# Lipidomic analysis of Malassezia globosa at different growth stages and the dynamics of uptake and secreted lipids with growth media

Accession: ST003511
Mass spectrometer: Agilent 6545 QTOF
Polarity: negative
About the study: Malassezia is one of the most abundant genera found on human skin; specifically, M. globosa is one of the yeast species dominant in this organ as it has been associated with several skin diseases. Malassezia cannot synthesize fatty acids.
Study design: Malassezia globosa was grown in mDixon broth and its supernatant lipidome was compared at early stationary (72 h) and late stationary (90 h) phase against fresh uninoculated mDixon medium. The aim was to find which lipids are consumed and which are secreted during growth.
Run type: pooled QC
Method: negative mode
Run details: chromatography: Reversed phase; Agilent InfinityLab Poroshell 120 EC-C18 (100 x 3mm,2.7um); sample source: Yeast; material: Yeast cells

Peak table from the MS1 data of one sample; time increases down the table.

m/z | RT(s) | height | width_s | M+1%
204.017 | 45 | 2.1e3 | 2 | -
177.017 | 45 | 1.2e3 | 1 | -
161.004 | 45 | 1.2e3 | 2 | -
168.836 | 45 | 1.1e3 | 3 | -
221.800 | 45 | 1.4e3 | 3 | -
135.005 | 45 | 1.1e3 | 2 | -
167.836 | 45 | 1.0e3 | 2 | -
146.966 | 46 | 2.9e3 | 3 | -
223.797 | 46 | 2.3e3 | 3 | -
131.071 | 47 | 3.1e3 | 3 | -
1177.646 | 47 | 2.6e3 | 4 | 56
807.425 | 47 | 1.7e3 | 4 | 42
1089.593 | 47 | 1.7e3 | 5 | 76
169.834 | 47 | 1.4e3 | 3 | -
170.833 | 47 | 1.3e3 | 4 | -
694.897 | 47 | 1.2e3 | 3 | 44
1265.698 | 47 | 2.8e3 | 3 | 62
763.399 | 47 | 1.8e3 | 4 | 39
1045.566 | 47 | 1.6e3 | 4 | 56
648.945 | 47 | 1.5e3 | 3 | -
1441.803 | 47 | 1.4e3 | 3 | 63
173.082 | 47 | 1.4e3 | 6 | -
754.864 | 47 | 1.3e3 | 3 | 50
662.870 | 47 | 1.2e3 | 3 | -
709.913 | 47 | 1.1e3 | 4 | -
1485.827 | 47 | 1.0e3 | 4 | 72
288.988 | 47 | 2.8e3 | 4 | -
1353.749 | 47 | 2.5e3 | 4 | 67
1309.723 | 47 | 2.4e3 | 4 | 74
710.910 | 47 | 1.2e3 | 3 | -
895.477 | 47 | 1.1e3 | 4 | 63
289.988 | 47 | 1.1e3 | 5 | -
274.972 | 47 | 1.0e3 | 4 | -
237.080 | 47 | 1.0e3 | 3 | -
1221.672 | 48 | 3.1e3 | 4 | 63
196.995 | 48 | 3.0e3 | 4 | 23
682.913 | 48 | 2.4e3 | 4 | 57
1397.776 | 48 | 1.8e3 | 4 | 70
243.124 | 48 | 1.5e3 | 2 | -
742.879 | 48 | 1.3e3 | 5 | 70
851.451 | 48 | 1.3e3 | 4 | -
622.946 | 48 | 1.3e3 | 3 | 53
1249.667 | 48 | 1.0e3 | 3 | 63
708.913 | 48 | 2.4e3 | 3 | -
1133.619 | 48 | 2.3e3 | 4 | -
719.372 | 48 | 2.2e3 | 3 | 34
478.283 | 48 | 1.4e3 | 3 | -
145.087 | 48 | 1.3e3 | 4 | -
380.981 | 48 | 1.3e3 | 2 | -
341.037 | 48 | 1.2e3 | 4 | -
348.955 | 48 | 2.6e3 | 4 | 29
289.042 | 48 | 1.7e3 | 4 | -
495.055 | 49 | 2.5e3 | 3 | 39
768.878 | 49 | 2.1e3 | 4 | 44
617.046 | 49 | 1.4e3 | 2 | 48
461.070 | 49 | 1.1e3 | 4 | -
277.908 | 49 | 2.8e3 | 3 | -
197.951 | 49 | 1.5e3 | 5 | -
514.285 | 49 | 1.4e3 | 3 | -
636.962 | 49 | 1.3e3 | 4 | -
710.981 | 49 | 1.1e3 | 2 | 68
480.297 | 49 | 1.1e3 | 2 | -
298.167 | 49 | 1.1e3 | 5 | -
559.020 | 49 | 3.0e3 | 3 | 44
390.014 | 49 | 1.8e3 | 3 | -
107.025 | 49 | 1.5e3 | 4 | -
121.041 | 49 | 1.1e3 | 6 | -
490.284 | 50 | 2.6e3 | 3 | 35
378.992 | 50 | 2.1e3 | 3 | -
269.140 | 50 | 1.7e3 | 2 | -
722.928 | 50 | 1.4e3 | 5 | -
421.038 | 50 | 1.3e3 | 3 | -
423.037 | 50 | 1.1e3 | 3 | -
778.304 | 50 | 1.1e3 | 4 | -
805.985 | 50 | 1.0e3 | 12 | -
346.006 | 50 | 2.7e3 | 3 | -
434.020 | 50 | 2.3e3 | 4 | -
665.028 | 50 | 1.6e3 | 2 | 46
148.041 | 50 | 1.6e3 | 3 | -
671.011 | 50 | 1.4e3 | 2 | 58
421.002 | 50 | 1.2e3 | 4 | -
532.109 | 50 | 1.1e3 | 2 | -
591.155 | 50 | 1.1e3 | 3 | -
675.005 | 50 | 1.1e3 | 2 | -
391.010 | 50 | 2.9e3 | 3 | -
393.006 | 50 | 2.8e3 | 3 | 29
927.597 | 50 | 2.7e3 | 2 | 47
438.011 | 50 | 2.3e3 | 3 | -
392.010 | 50 | 2.2e3 | 3 | -
183.103 | 50 | 1.8e3 | 3 | -
409.001 | 50 | 1.8e3 | 4 | -
219.041 | 50 | 1.8e3 | 3 | -
419.024 | 50 | 1.5e3 | 4 | -
352.993 | 50 | 1.3e3 | 6 | -
139.113 | 50 | 1.2e3 | 3 | -
530.111 | 50 | 1.1e3 | 2 | -
481.117 | 51 | 2.9e3 | 3 | 37
488.106 | 51 | 2.5e3 | 3 | -
237.051 | 51 | 2.4e3 | 3 | -
957.608 | 51 | 2.4e3 | 2 | 93
407.006 | 51 | 2.0e3 | 4 | -
421.020 | 51 | 1.9e3 | 4 | -
463.015 | 51 | 1.4e3 | 3 | -
322.043 | 51 | 1.3e3 | 3 | -
649.194 | 51 | 1.3e3 | 3 | -
122.025 | 51 | 1.3e3 | 3 | -
445.282 | 51 | 1.2e3 | 3 | -
635.181 | 51 | 1.2e3 | 3 | -
387.996 | 51 | 1.1e3 | 6 | -
153.016 | 51 | 1.1e3 | 3 | -
408.005 | 51 | 1.1e3 | 4 | -
218.929 | 51 | 1.1e3 | 4 | -
768.305 | 51 | 2.5e3 | 4 | 42
770.316 | 51 | 2.4e3 | 4 | -
647.198 | 51 | 1.7e3 | 2 | -
633.182 | 51 | 1.6e3 | 2 | -
955.606 | 51 | 1.6e3 | 2 | 48
532.289 | 51 | 1.5e3 | 3 | 50
1432.871 | 51 | 1.4e3 | 2 | 96
305.002 | 51 | 1.4e3 | 2 | -
726.993 | 51 | 1.2e3 | 3 | -
163.034 | 51 | 1.2e3 | 4 | -
106.030 | 51 | 1.1e3 | 4 | -
461.020 | 51 | 1.0e3 | 4 | -
139.007 | 51 | 2.4e3 | 4 | -
273.171 | 51 | 1.9e3 | 4 | -
578.296 | 51 | 1.7e3 | 2 | -
1416.897 | 51 | 1.6e3 | 2 | 91
169.124 | 51 | 1.5e3 | 3 | -
251.097 | 51 | 1.4e3 | 2 | -
776.478 | 51 | 1.3e3 | 3 | -
562.271 | 51 | 1.3e3 | 2 | -
493.100 | 51 | 1.2e3 | 2 | -
661.214 | 51 | 1.2e3 | 3 | -
697.931 | 51 | 1.1e3 | 3 | -
185.100 | 52 | 2.5e3 | 2 | -
937.599 | 52 | 2.4e3 | 3 | 63
327.200 | 52 | 1.4e3 | 1 | -
696.929 | 52 | 1.2e3 | 4 | -
724.995 | 52 | 1.2e3 | 2 | -
580.311 | 52 | 1.0e3 | 3 | -
203.130 | 52 | 1.0e3 | 2 | -
527.298 | 52 | 2.2e3 | 3 | 29
772.318 | 52 | 2.0e3 | 4 | 40
771.320 | 52 | 1.2e3 | 4 | -
271.156 | 52 | 2.4e3 | 3 | -
511.304 | 52 | 2.0e3 | 4 | 37
790.496 | 52 | 1.3e3 | 4 | 62
756.897 | 52 | 1.1e3 | 5 | 57
897.619 | 53 | 2.6e3 | 3 | 64
935.598 | 53 | 1.1e3 | 3 | 95
290.995 | 53 | 1.6e3 | 3 | -
933.584 | 53 | 1.5e3 | 2 | 94
197.119 | 53 | 1.2e3 | 2 | -
943.626 | 53 | 1.2e3 | 4 | -
242.141 | 53 | 1.1e3 | 3 | -
158.976 | 53 | 1.0e3 | 8 | -
915.573 | 54 | 2.2e3 | 2 | 65
467.266 | 54 | 1.6e3 | 4 | -
456.276 | 54 | 1.3e3 | 3 | -
782.894 | 54 | 1.1e3 | 5 | -
490.300 | 54 | 3.0e3 | 3 | -
560.287 | 54 | 2.8e3 | 2 | -
925.617 | 54 | 2.5e3 | 2 | 72
770.306 | 54 | 1.4e3 | 2 | -
489.304 | 54 | 1.0e3 | 4 | -
891.575 | 54 | 1.0e3 | 3 | 80
758.470 | 54 | 1.0e3 | 3 | -
872.591 | 54 | 2.2e3 | 3 | 73
876.560 | 54 | 2.2e3 | 2 | 63
898.588 | 54 | 2.2e3 | 2 | 65
435.276 | 54 | 2.1e3 | 3 | -
132.013 | 54 | 1.9e3 | 3 | -
357.228 | 54 | 1.6e3 | 4 | -
353.199 | 54 | 1.5e3 | 3 | -
923.599 | 54 | 1.5e3 | 2 | -
301.203 | 54 | 1.4e3 | 5 | -
324.183 | 54 | 1.4e3 | 3 | -
209.119 | 54 | 1.3e3 | 2 | -
537.292 | 54 | 1.2e3 | 3 | -
360.182 | 54 | 1.1e3 | 2 | -
327.219 | 55 | 2.8e3 | 9 | -
747.490 | 55 | 2.7e3 | 2 | 52
450.292 | 55 | 2.6e3 | 3 | -
868.560 | 55 | 2.1e3 | 2 | 78
914.605 | 55 | 1.9e3 | 2 | 55
460.272 | 55 | 1.9e3 | 10 | -
880.576 | 55 | 1.8e3 | 2 | 67
544.192 | 55 | 1.7e3 | 2 | -
219.060 | 55 | 1.7e3 | 2 | -
343.214 | 55 | 1.6e3 | 4 | -
287.187 | 55 | 1.6e3 | 3 | -
183.139 | 55 | 1.6e3 | 3 | -
325.203 | 55 | 1.6e3 | 4 | -
297.154 | 55 | 1.5e3 | 3 | -
594.295 | 55 | 1.2e3 | 2 | -
505.179 | 55 | 1.1e3 | 1 | -
404.254 | 55 | 1.1e3 | 3 | -
541.312 | 55 | 1.0e3 | 3 | -
217.145 | 55 | 1.0e3 | 2 | -
520.293 | 55 | 3.2e3 | 2 | -
884.590 | 55 | 3.1e3 | 3 | 61
293.180 | 55 | 3.0e3 | 3 | -
813.553 | 55 | 2.8e3 | 2 | 47
406.269 | 55 | 2.8e3 | 6 | -
133.009 | 55 | 2.6e3 | 4 | -
479.284 | 55 | 2.5e3 | 2 | -
521.276 | 55 | 2.5e3 | 3 | -
521.295 | 55 | 2.1e3 | 3 | 53
840.568 | 55 | 1.9e3 | 2 | -
886.603 | 55 | 1.8e3 | 2 | 54
852.564 | 55 | 1.7e3 | 3 | 68
255.161 | 55 | 1.7e3 | 2 | -
593.406 | 55 | 1.6e3 | 2 | -
496.297 | 55 | 1.6e3 | 2 | -
204.018 | 55 | 1.5e3 | 10 | -
595.293 | 55 | 1.5e3 | 3 | 55
858.583 | 55 | 1.4e3 | 2 | -
487.265 | 55 | 1.4e3 | 3 | -
373.261 | 55 | 1.4e3 | 2 | -
239.129 | 55 | 1.3e3 | 3 | -
104.998 | 55 | 1.3e3 | 3 | -
514.282 | 55 | 1.3e3 | 5 | -
561.287 | 55 | 1.1e3 | 4 | -
928.584 | 55 | 1.0e3 | 2 | -
421.228 | 55 | 2.1e3 | 4 | -
567.282 | 55 | 2.0e3 | 3 | 43
337.206 | 55 | 1.9e3 | 3 | -
309.175 | 55 | 1.7e3 | 4 | -
127.113 | 55 | 1.7e3 | 1 | -
853.525 | 55 | 1.5e3 | 2 | -
367.212 | 55 | 1.4e3 | 4 | -
299.187 | 55 | 1.2e3 | 5 | -
462.320 | 55 | 1.1e3 | 3 | -
939.596 | 56 | 2.9e3 | 2 | 67
737.522 | 56 | 2.6e3 | 2 | 48
495.297 | 56 | 2.3e3 | 4 | -
900.587 | 56 | 2.2e3 | 2 | 68
130.017 | 56 | 1.9e3 | 3 | -
475.269 | 56 | 1.7e3 | 4 | 43
211.115 | 56 | 1.5e3 | 3 | -
606.291 | 56 | 1.3e3 | 2 | -
314.199 | 56 | 1.3e3 | 4 | -
745.508 | 56 | 1.1e3 | 1 | 57
371.246 | 56 | 1.1e3 | 4 | -
922.566 | 56 | 1.1e3 | 2 | -
392.229 | 56 | 2.6e3 | 2 | 25
468.979 | 56 | 2.3e3 | 3 | 43
971.624 | 56 | 2.0e3 | 2 | 74
139.113 | 56 | 1.7e3 | 2 | -
311.188 | 56 | 1.5e3 | 4 | -
957.609 | 56 | 1.4e3 | 2 | 60
199.115 | 56 | 1.4e3 | 2 | -
170.833 | 56 | 1.1e3 | 5 | -
804.476 | 56 | 1.0e3 | 3 | -
838.586 | 56 | 2.8e3 | 2 | 54
555.295 | 56 | 2.3e3 | 2 | 46
131.014 | 56 | 2.1e3 | 9 | -
211.135 | 56 | 1.9e3 | 3 | -
365.212 | 56 | 1.7e3 | 2 | -
480.324 | 56 | 1.6e3 | 4 | -
536.303 | 56 | 1.3e3 | 3 | -
157.016 | 56 | 1.3e3 | 8 | -
924.602 | 56 | 1.2e3 | 4 | -
969.607 | 56 | 1.1e3 | 2 | 78
349.203 | 56 | 1.1e3 | 7 | -
832.505 | 56 | 1.0e3 | 3 | -
355.231 | 57 | 2.8e3 | 3 | 33
818.490 | 57 | 1.7e3 | 2 | 55
387.150 | 57 | 1.4e3 | 2 | 37
339.182 | 57 | 1.0e3 | 3 | -
443.227 | 57 | 1.0e3 | 2 | -
338.199 | 57 | 2.0e3 | 3 | -
373.242 | 57 | 1.6e3 | 2 | -
171.103 | 57 | 1.6e3 | 3 | -
953.611 | 57 | 1.4e3 | 4 | -
607.349 | 57 | 1.1e3 | 5 | 60
474.288 | 58 | 2.4e3 | 4 | -
165.056 | 58 | 1.9e3 | 2 | -
403.251 | 58 | 1.8e3 | 6 | -
460.309 | 58 | 1.6e3 | 5 | 44
434.292 | 58 | 1.5e3 | 2 | -
345.229 | 58 | 1.5e3 | 5 | -
359.282 | 58 | 1.4e3 | 2 | -
426.266 | 58 | 2.7e3 | 2 | 29
505.329 | 58 | 1.9e3 | 2 | -
265.875 | 58 | 1.8e3 | 4 | -
394.888 | 58 | 1.5e3 | 3 | -
942.634 | 58 | 1.4e3 | 3 | -
241.145 | 58 | 3.0e3 | 4 | -
940.629 | 58 | 2.2e3 | 2 | -
439.014 | 58 | 1.4e3 | 3 | -
1390.899 | 58 | 1.3e3 | 4 | -
606.325 | 58 | 1.2e3 | 3 | -
242.149 | 58 | 1.0e3 | 3 | -
533.313 | 58 | 1.7e3 | 3 | -
1354.923 | 58 | 1.5e3 | 2 | 101
913.618 | 58 | 1.3e3 | 5 | 66
608.324 | 58 | 1.1e3 | 5 | -
536.323 | 59 | 3.1e3 | 5 | 43
561.323 | 59 | 3.0e3 | 3 | -
257.177 | 59 | 2.7e3 | 3 | -
263.878 | 59 | 2.6e3 | 4 | -
560.332 | 59 | 1.6e3 | 8 | -
911.602 | 59 | 1.5e3 | 3 | 82
493.338 | 59 | 1.4e3 | 2 | -
484.285 | 59 | 3.2e3 | 4 | -
935.579 | 59 | 2.1e3 | 2 | 61
479.266 | 59 | 1.3e3 | 3 | 41
486.283 | 59 | 1.3e3 | 4 | -
433.261 | 59 | 1.3e3 | 3 | -
1391.903 | 59 | 1.0e3 | 5 | -
463.307 | 59 | 2.0e3 | 5 | -
922.619 | 59 | 1.8e3 | 8 | -
197.156 | 59 | 1.1e3 | 3 | -
921.610 | 60 | 1.7e3 | 5 | -
520.310 | 60 | 1.6e3 | 5 | -
758.488 | 60 | 1.1e3 | 8 | -
178.018 | 60 | 1.0e3 | 8 | -
485.288 | 60 | 1.6e3 | 3 | -
880.577 | 60 | 2.3e3 | 2 | 75
893.590 | 60 | 1.2e3 | 4 | 70
565.268 | 60 | 1.1e3 | 2 | -
947.602 | 60 | 1.1e3 | 2 | 70
985.640 | 61 | 1.4e3 | 1 | -
512.279 | 61 | 1.2e3 | 2 | -
876.564 | 61 | 1.2e3 | 2 | 86
468.261 | 61 | 1.1e3 | 1 | -
939.630 | 61 | 1.0e3 | 4 | -
841.549 | 61 | 1.6e3 | 1 | -
490.318 | 61 | 1.1e3 | 3 | -
397.225 | 61 | 1.1e3 | 3 | -
259.192 | 61 | 1.5e3 | 7 | -
515.325 | 61 | 1.1e3 | 5 | -
572.332 | 62 | 1.2e3 | 4 | -
643.440 | 62 | 1.3e3 | 3 | -
496.307 | 62 | 1.3e3 | 4 | -
965.613 | 62 | 1.2e3 | 4 | -
538.311 | 62 | 1.3e3 | 2 | -
537.242 | 62 | 1.2e3 | 4 | -
890.667 | 63 | 1.5e3 | 3 | -
891.577 | 63 | 1.3e3 | 3 | -
475.307 | 63 | 1.3e3 | 6 | -
891.645 | 63 | 1.3e3 | 2 | -
890.888 | 63 | 1.1e3 | 2 | 73
714.464 | 63 | 3.0e3 | 5 | -
550.203 | 63 | 1.4e3 | 3 | -
890.728 | 63 | 1.2e3 | 1 | -
746.469 | 63 | 1.7e3 | 4 | 53
445.278 | 63 | 1.0e3 | 3 | -
949.617 | 63 | 1.0e3 | 8 | 91
742.495 | 64 | 1.9e3 | 5 | 67
231.161 | 64 | 1.9e3 | 4 | -
544.307 | 64 | 1.1e3 | 5 | -
975.615 | 64 | 1.1e3 | 5 | -
475.292 | 64 | 1.1e3 | 5 | -
518.313 | 64 | 1.0e3 | 6 | -
534.307 | 64 | 3.2e3 | 5 | -
786.521 | 64 | 1.4e3 | 8 | -
870.542 | 64 | 1.3e3 | 5 | -
715.467 | 64 | 1.3e3 | 5 | -
607.325 | 64 | 1.2e3 | 3 | -
1368.917 | 64 | 2.7e3 | 5 | 103
1384.886 | 64 | 2.6e3 | 5 | 83
516.295 | 64 | 1.8e3 | 7 | -
520.330 | 64 | 1.2e3 | 4 | -
802.519 | 64 | 1.0e3 | 7 | -
563.343 | 64 | 1.0e3 | 3 | -
428.281 | 65 | 1.6e3 | 5 | 44
535.325 | 65 | 1.7e3 | 7 | -
257.177 | 65 | 1.0e3 | 2 | -
518.350 | 65 | 3.0e3 | 3 | 46
255.162 | 65 | 1.3e3 | 3 | -
1390.899 | 66 | 1.1e3 | 3 | 93
254.148 | 66 | 1.7e3 | 2 | -
477.325 | 66 | 1.3e3 | 5 | -
474.288 | 66 | 1.3e3 | 7 | -
444.278 | 66 | 1.2e3 | 3 | -
363.255 | 66 | 1.2e3 | 3 | -
213.130 | 66 | 1.2e3 | 2 | -
311.224 | 66 | 1.6e3 | 5 | -
357.230 | 66 | 1.4e3 | 5 | -
119.025 | 67 | 1.0e3 | 5 | -
121.041 | 67 | 1.1e3 | 6 | -
223.798 | 67 | 1.0e3 | 8 | -
393.266 | 67 | 2.6e3 | 2 | 28
109.041 | 68 | 1.4e3 | 9 | -
524.324 | 68 | 1.1e3 | 2 | -
169.834 | 68 | 1.1e3 | 6 | -
193.087 | 69 | 1.3e3 | 3 | -
223.797 | 69 | 1.1e3 | 6 | -
248.971 | 69 | 2.6e3 | 10 | -
451.309 | 69 | 2.6e3 | 3 | 32
576.318 | 69 | 2.0e3 | 3 | 52
507.333 | 69 | 1.1e3 | 3 | -
525.319 | 69 | 2.3e3 | 4 | 32
506.331 | 69 | 1.8e3 | 3 | -
450.287 | 69 | 1.7e3 | 3 | -
925.653 | 70 | 1.8e3 | 2 | 56
550.339 | 70 | 1.3e3 | 2 | -
